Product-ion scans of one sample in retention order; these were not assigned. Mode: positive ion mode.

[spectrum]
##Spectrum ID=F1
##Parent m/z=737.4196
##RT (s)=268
m/e,INTENSITY
70.066,9
110.072,10
171.077,7
183.150,63
184.153,8
189.088,14
211.145,59
212.148,8
217.083,37
245.187,19
251.151,11
316.152,12
342.241,100
343.244,20
365.196,7
405.195,6
445.195,8
461.289,8
461.737,13
462.239,6
494.237,6
510.264,10
510.766,6
552.809,7
559.237,9
566.805,12
567.307,9
607.322,8
615.332,23
615.833,18
616.335,7
671.876,7
672.322,12
672.374,6
706.392,7
737.422,6

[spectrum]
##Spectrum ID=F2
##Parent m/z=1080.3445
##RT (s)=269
m/e,INTENSITY
130.066,24
136.076,32
159.092,54
231.172,50
233.129,35
257.162,22
261.125,37
292.131,49
315.146,40
357.153,23
359.230,23
420.190,28
424.189,24
464.767,27
635.353,44
635.854,33
643.867,40
644.366,31
690.871,27
699.382,100
699.884,85
700.385,40
764.406,25
772.918,70
773.419,73
773.922,32
815.448,32
820.946,23
821.446,24
829.460,80
829.961,71
830.461,44
928.527,45
929.530,23
1041.612,33
1080.344,29

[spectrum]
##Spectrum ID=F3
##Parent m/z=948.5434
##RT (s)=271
m/e,INTENSITY
136.076,25
169.134,18
181.098,14
183.150,8
197.129,22
211.146,18
231.171,21
279.135,37
292.131,72
293.134,11
307.130,46
308.133,9
310.214,13
324.231,10
435.189,35
436.177,33
437.178,9
441.310,30
442.311,7
559.331,10
615.874,16
616.375,14
632.295,12
672.414,10
730.956,29
731.458,25
731.958,13
744.393,9
745.384,17
802.402,8
832.967,9
833.462,19
833.963,13
890.001,15
890.503,16
948.542,100

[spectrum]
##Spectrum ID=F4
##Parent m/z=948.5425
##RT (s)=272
m/e,INTENSITY
136.076,46
169.134,28
181.098,19
183.150,15
197.129,28
211.145,25
231.171,28
273.111,10
279.135,67
280.140,10
292.130,77
293.133,13
307.131,71
308.134,15
310.215,19
324.229,15
435.189,33
436.176,46
437.178,10
441.309,39
510.806,11
533.228,11
559.331,11
615.874,24
616.378,16
632.296,17
672.414,13
730.956,33
731.456,33
731.958,16
745.380,18
833.459,21
833.963,19
890.002,17
890.501,15
948.541,100

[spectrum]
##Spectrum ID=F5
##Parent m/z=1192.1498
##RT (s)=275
m/e,INTENSITY
101.071,26
129.103,30
136.076,26
143.118,38
159.092,51
228.136,33
231.171,47
233.130,44
261.125,35
285.157,100
315.147,65
357.152,45
359.230,34
420.226,36
424.187,26
448.221,62
611.284,33
623.320,35
631.832,34
632.331,39
688.379,67
688.877,36
744.914,29
858.957,35
859.460,39
867.399,30
922.986,70
923.490,80
923.986,41
996.514,63
997.026,62
997.527,35
1053.068,53
1053.565,66
1054.073,29
1192.149,29

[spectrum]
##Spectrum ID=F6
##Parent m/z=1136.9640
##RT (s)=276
m/e,INTENSITY
147.077,10
260.163,8
342.183,9
455.268,13
456.269,4
504.283,6
601.337,100
602.339,36
603.342,7
638.354,8
700.405,8
887.969,6
888.472,5
1032.615,10
1033.615,6

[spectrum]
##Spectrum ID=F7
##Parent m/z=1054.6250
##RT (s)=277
m/e,INTENSITY
136.076,14
181.098,5
199.182,11
211.146,6
227.177,21
231.172,6
258.110,10
292.131,22
324.230,5
390.241,11
405.215,6
407.267,7
421.174,22
422.177,5
441.309,20
442.313,5
518.300,16
519.298,5
534.258,12
619.347,9
647.343,45
648.346,17
730.956,8
731.456,6
843.465,8
939.041,11
939.541,11
940.044,7
941.040,6
941.540,6
956.550,11
957.552,5
995.583,8
996.085,9
996.587,6
1054.625,100

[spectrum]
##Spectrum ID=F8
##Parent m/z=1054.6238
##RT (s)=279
m/e,INTENSITY
136.076,19
181.099,8
199.182,16
211.145,9
227.176,29
231.172,8
258.110,13
292.130,31
324.230,8
390.241,16
405.215,8
407.267,10
421.174,30
422.177,6
441.309,28
442.313,6
518.300,21
519.298,7
534.259,15
619.346,11
647.342,53
648.346,20
730.955,8
731.458,7
843.464,9
939.039,12
939.542,12
940.043,7
941.039,6
941.537,6
956.548,12
957.552,6
995.584,9
996.085,10
996.583,6
1054.624,100

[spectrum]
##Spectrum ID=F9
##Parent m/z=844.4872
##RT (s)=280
m/e,INTENSITY
70.067,12
136.077,26
169.135,12
183.150,35
187.145,92
188.147,15
197.127,11
200.104,12
211.145,35
215.140,43
216.140,12
217.137,19
227.103,12
230.115,13
245.131,14
245.190,16
296.199,19
308.196,11
326.172,11
337.227,11
340.162,23
342.241,100
343.246,24
365.220,17
425.250,11
431.213,11
453.248,16
537.308,14
583.326,19
584.328,12
638.356,12
828.464,33
828.966,25
829.464,14
835.475,11
844.489,13

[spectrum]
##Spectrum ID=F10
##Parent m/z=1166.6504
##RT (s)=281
m/e,INTENSITY
173.129,15
197.130,14
201.125,59
296.198,30
300.193,100
308.201,18
326.173,14
340.163,22
453.247,31
455.262,18
463.257,32
475.225,14
537.307,32
537.805,15
583.327,34
620.341,15
638.351,31
756.898,16
828.464,99
828.966,94
829.468,51
829.972,19
896.511,33
896.846,36
897.180,29
897.518,13
931.493,17
933.550,16
988.028,45
988.529,40
989.032,25
989.536,14
1032.614,37
1033.617,21
1073.606,19
1166.651,23

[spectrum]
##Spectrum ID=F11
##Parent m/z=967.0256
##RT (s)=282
m/e,INTENSITY
136.076,21
150.059,16
169.134,18
197.130,24
199.108,22
217.134,28
227.104,72
235.145,36
245.129,25
249.128,27
263.140,24
296.198,30
308.198,19
326.173,49
340.164,21
342.183,33
360.193,14
391.236,18
409.245,20
455.266,37
472.293,16
475.224,95
476.227,23
537.303,22
583.325,100
584.329,33
620.342,18
638.353,43
639.355,15
700.361,15
756.902,20
809.421,22
887.967,26
888.472,24
908.489,19
933.543,17

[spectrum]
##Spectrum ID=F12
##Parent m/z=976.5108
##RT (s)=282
m/e,INTENSITY
136.076,59
217.134,65
226.119,16
227.103,19
235.145,100
236.149,13
245.130,48
263.141,59
308.198,13
326.172,14
340.163,42
360.193,23
425.251,12
453.247,25
475.224,35
530.787,12
578.302,15
638.351,12
700.362,29
700.863,23
709.703,29
710.038,35
710.371,24
710.705,13
756.904,25
757.408,18
816.439,18
860.786,14
861.115,12
887.969,14
888.470,15
910.473,13
910.729,22
910.977,26
911.228,19
911.477,14

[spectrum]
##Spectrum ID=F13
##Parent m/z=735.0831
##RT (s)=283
m/e,INTENSITY
120.082,23
150.058,34
169.136,16
183.151,20
195.113,13
197.130,22
199.110,30
211.146,20
217.134,12
227.104,53
245.127,21
249.131,30
296.200,14
298.177,10
308.198,13
326.174,14
342.183,35
343.183,10
355.166,9
358.217,14
415.744,12
427.271,17
428.282,10
455.269,45
456.276,17
472.296,15
475.223,24
523.818,10
524.323,12
537.300,12
555.328,13
583.328,100
584.326,22
585.332,12
638.352,29
733.413,13

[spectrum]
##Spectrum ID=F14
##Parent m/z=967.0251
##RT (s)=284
m/e,INTENSITY
136.076,20
150.059,16
169.135,14
197.129,22
199.109,27
217.134,26
227.104,75
235.145,34
245.130,26
249.128,27
263.140,24
296.198,24
308.198,20
326.173,45
340.163,20
342.184,28
391.235,16
409.246,21
427.272,15
455.267,38
472.294,17
475.224,91
476.229,23
537.304,19
583.326,100
584.329,35
620.343,17
638.354,41
639.356,15
700.361,15
756.905,17
757.405,17
809.421,20
887.969,27
888.472,26
908.490,21

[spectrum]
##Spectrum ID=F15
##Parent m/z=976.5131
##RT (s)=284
m/e,INTENSITY
136.076,69
217.135,68
218.137,13
226.120,19
227.104,18
235.145,100
236.149,14
245.130,47
263.141,58
340.164,45
360.194,20
453.248,25
475.226,30
507.263,12
537.308,11
578.303,16
578.802,12
638.352,14
700.361,25
700.865,20
701.365,13
709.704,30
710.037,41
710.373,25
756.905,20
757.408,23
816.439,18
860.785,13
887.970,13
888.470,18
910.477,12
910.731,18
910.977,19
911.231,16
911.479,12
976.510,11

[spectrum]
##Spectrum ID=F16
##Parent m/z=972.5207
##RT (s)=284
m/e,INTENSITY
136.076,75
217.135,69
226.118,24
227.104,36
235.145,100
245.130,53
263.141,71
296.196,21
308.198,18
326.172,21
340.165,61
360.193,25
391.239,14
409.245,16
453.248,33
475.225,53
530.786,15
537.304,20
540.266,23
540.767,16
578.301,23
583.328,23
638.355,30
700.362,30
700.863,29
709.704,25
710.040,31
710.372,29
756.902,31
757.405,25
816.443,20
887.972,23
888.473,21
910.729,18
910.979,16
911.228,14

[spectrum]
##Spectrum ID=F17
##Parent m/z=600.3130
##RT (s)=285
m/e,INTENSITY
70.067,7
120.081,100
121.084,7
141.103,6
166.087,36
169.099,10
199.109,30
201.122,6
217.135,32
218.140,5
227.104,66
228.106,9
245.129,31
246.133,7
265.155,13
267.151,58
268.155,12
295.146,64
296.146,14
316.165,11
318.184,6
326.172,23
327.175,6
374.172,10
392.199,11
394.214,30
395.217,9
443.231,8
465.255,16
466.256,7
471.227,22
491.258,13
492.257,7
542.266,7
562.307,11
563.310,5

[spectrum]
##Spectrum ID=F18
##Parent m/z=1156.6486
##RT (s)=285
m/e,INTENSITY
201.124,47
226.120,35
296.198,25
300.194,86
301.198,17
308.199,18
337.225,18
340.164,100
341.163,17
365.218,22
425.253,25
453.247,59
463.257,45
537.307,28
583.327,27
609.341,23
638.353,43
707.378,27
828.463,90
828.966,65
829.468,49
829.972,18
896.514,60
896.847,82
897.182,66
897.518,36
933.548,20
968.023,46
968.527,49
969.031,22
1032.610,46
1033.619,36
1071.585,19
1072.592,17
1073.602,28
1074.601,18

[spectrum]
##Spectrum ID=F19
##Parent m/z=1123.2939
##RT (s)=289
m/e,INTENSITY
147.078,6
226.120,4
245.129,6
260.162,8
296.197,5
308.198,5
340.162,11
342.184,12
365.221,5
409.247,5
453.249,5
455.267,10
504.283,7
507.262,4
537.306,5
601.336,100
602.339,35
603.341,6
638.355,12
639.353,4
700.405,6
834.471,4
867.971,5
868.468,7
871.473,6
933.544,6
1032.609,16
1033.615,10

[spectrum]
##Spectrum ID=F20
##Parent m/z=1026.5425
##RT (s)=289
m/e,INTENSITY
120.081,7
136.076,24
169.134,8
173.129,23
199.108,5
201.124,83
202.127,8
217.133,13
226.120,9
227.104,12
235.144,8
245.128,16
255.172,8
261.125,8
263.141,8
300.193,100
301.199,15
326.174,9
340.165,16
341.167,6
408.188,5
409.242,5
425.250,5
435.260,11
453.249,9
463.255,21
464.263,6
475.226,23
537.306,6
583.327,8
638.351,8
700.358,6
709.708,8
710.368,6
860.448,7
988.535,6

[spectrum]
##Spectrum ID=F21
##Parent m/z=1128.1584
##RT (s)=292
m/e,INTENSITY
136.076,7
211.146,8
231.172,8
233.166,20
258.110,10
261.161,60
262.163,9
292.130,18
324.231,7
374.245,49
375.250,12
405.217,16
421.173,16
441.309,31
442.312,9
509.315,11
534.258,9
537.309,15
665.368,19
666.369,8
681.327,8
766.415,7
794.411,43
795.413,22
898.554,7
990.539,7
1012.575,11
1013.077,10
1013.570,7
1069.113,7
1069.615,8
1070.118,6
1094.678,9
1103.617,11
1104.622,7
1128.158,100

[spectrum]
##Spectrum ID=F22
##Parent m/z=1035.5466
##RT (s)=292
m/e,INTENSITY
120.081,21
159.113,12
187.106,10
195.114,7
212.141,13
226.118,9
231.172,13
278.151,8
295.140,12
295.178,9
296.161,9
313.151,7
323.173,41
382.210,7
392.195,67
393.197,14
394.206,8
395.233,16
410.205,37
411.210,9
463.268,7
491.263,38
492.266,11
509.272,14
526.271,17
543.315,19
640.369,100
641.373,34
642.375,9
673.340,12
787.435,9
809.380,8
922.462,11
942.492,8
942.827,12
943.165,8

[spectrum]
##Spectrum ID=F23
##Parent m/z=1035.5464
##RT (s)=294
m/e,INTENSITY
120.081,22
159.113,9
187.109,8
212.140,12
226.120,11
231.171,10
278.151,8
295.141,13
295.177,9
296.160,12
313.151,10
323.173,41
324.177,8
382.212,9
392.194,62
393.197,12
394.210,8
395.232,19
410.205,35
411.207,10
491.263,31
492.266,12
509.277,12
526.272,18
527.275,7
543.314,11
640.368,100
641.372,39
642.371,8
672.322,7
673.341,13
787.435,7
809.385,10
922.463,14
942.827,12
943.161,10

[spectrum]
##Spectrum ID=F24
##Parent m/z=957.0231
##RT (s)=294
m/e,INTENSITY
150.058,18
197.130,15
199.109,23
217.135,23
226.120,26
227.104,80
235.146,17
245.129,22
249.128,27
263.141,22
296.199,17
326.173,47
337.226,16
340.163,66
342.182,28
360.195,17
365.220,28
453.247,31
455.267,34
472.294,15
475.225,100
476.227,27
507.262,16
583.326,100
584.331,32
609.342,23
638.352,42
639.355,15
809.421,23
834.476,19
867.967,22
868.469,23
871.475,22
908.491,23
933.543,28
934.547,16

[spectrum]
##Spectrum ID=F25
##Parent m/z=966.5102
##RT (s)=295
m/e,INTENSITY
86.097,18
136.076,40
169.133,19
197.132,22
199.110,29
217.135,63
226.120,50
227.104,75
235.145,57
245.131,52
263.141,60
296.199,20
299.138,29
326.171,47
337.225,41
340.164,100
342.181,22
360.194,30
365.220,40
366.223,18
425.255,28
453.249,47
454.244,22
455.265,25
475.224,69
476.226,28
507.263,23
540.265,23
583.327,40
609.340,33
610.348,17
638.352,20
709.702,35
710.037,35
710.373,31
871.476,28

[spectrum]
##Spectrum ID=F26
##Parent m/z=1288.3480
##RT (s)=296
m/e,INTENSITY
217.133,14
227.102,28
235.146,14
245.130,17
249.127,8
263.140,19
326.174,32
337.227,11
340.164,12
342.183,7
360.192,20
365.218,14
453.249,6
455.268,8
475.224,100
476.230,24
477.225,11
479.267,8
507.259,9
583.326,22
603.282,11
609.340,9
638.352,9
871.470,11
1056.066,9
1056.568,6
1057.544,22
1058.548,12
1064.548,6
1118.920,7
1119.260,13
1119.592,9
1119.926,6
1200.627,10
1200.966,10
1288.343,25

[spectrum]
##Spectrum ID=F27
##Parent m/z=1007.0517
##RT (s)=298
m/e,INTENSITY
150.059,17
197.130,20
199.108,24
201.124,30
217.135,14
226.120,28
227.104,78
249.128,24
296.197,20
300.193,64
326.172,48
337.227,14
340.162,50
342.183,31
365.222,21
453.249,35
455.266,31
463.256,25
472.294,14
475.224,100
476.231,21
537.305,17
555.331,15
583.326,98
584.329,31
609.342,18
610.351,15
638.354,36
639.356,18
809.419,19
834.476,17
908.492,20
933.543,27
934.545,13
968.028,16
968.530,25

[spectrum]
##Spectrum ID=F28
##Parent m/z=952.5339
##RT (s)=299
m/e,INTENSITY
169.135,16
199.108,29
217.136,24
226.119,35
227.104,87
231.171,25
235.145,20
245.129,32
263.139,30
312.171,20
326.172,54
337.227,22
340.164,67
342.182,29
365.220,30
425.252,18
453.246,40
455.267,37
457.269,85
458.266,23
507.261,16
583.327,100
584.331,31
609.340,27
610.352,18
638.352,46
776.432,16
809.420,20
811.427,16
834.476,18
867.962,25
871.476,27
908.492,24
909.493,16
933.543,32
934.546,20

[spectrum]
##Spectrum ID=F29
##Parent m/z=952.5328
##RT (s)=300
m/e,INTENSITY
120.081,19
216.098,28
217.133,30
226.119,38
227.103,84
231.172,39
235.145,21
245.129,34
263.142,19
296.198,20
298.180,18
312.168,25
326.174,49
337.225,20
340.163,65
342.182,30
360.198,22
365.214,18
453.247,35
454.239,18
455.264,34
457.267,93
458.269,22
583.324,100
584.329,44
609.347,27
638.352,44
639.356,16
809.423,18
834.475,17
867.960,23
868.466,32
871.470,20
908.486,23
933.540,21
934.541,20

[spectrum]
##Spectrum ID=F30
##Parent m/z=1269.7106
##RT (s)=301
m/e,INTENSITY
199.109,8
227.104,35
296.198,11
308.199,11
326.173,35
340.163,15
342.184,10
395.267,8
409.244,10
453.245,7
455.266,14
457.267,100
458.270,24
472.294,7
537.309,9
555.332,10
583.326,71
584.330,25
585.327,18
609.342,8
620.342,8
638.354,35
639.354,11
682.392,9
809.423,7
867.969,11
868.469,7
871.471,14
872.477,8
908.492,9
933.539,10
1032.612,28
1033.617,12
1039.585,41
1040.589,26
1041.588,7

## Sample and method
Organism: Mus musculus
Mass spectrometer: impact
Method: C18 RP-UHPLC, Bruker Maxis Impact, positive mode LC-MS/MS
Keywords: GNPS, Metabolomics, mus musculus
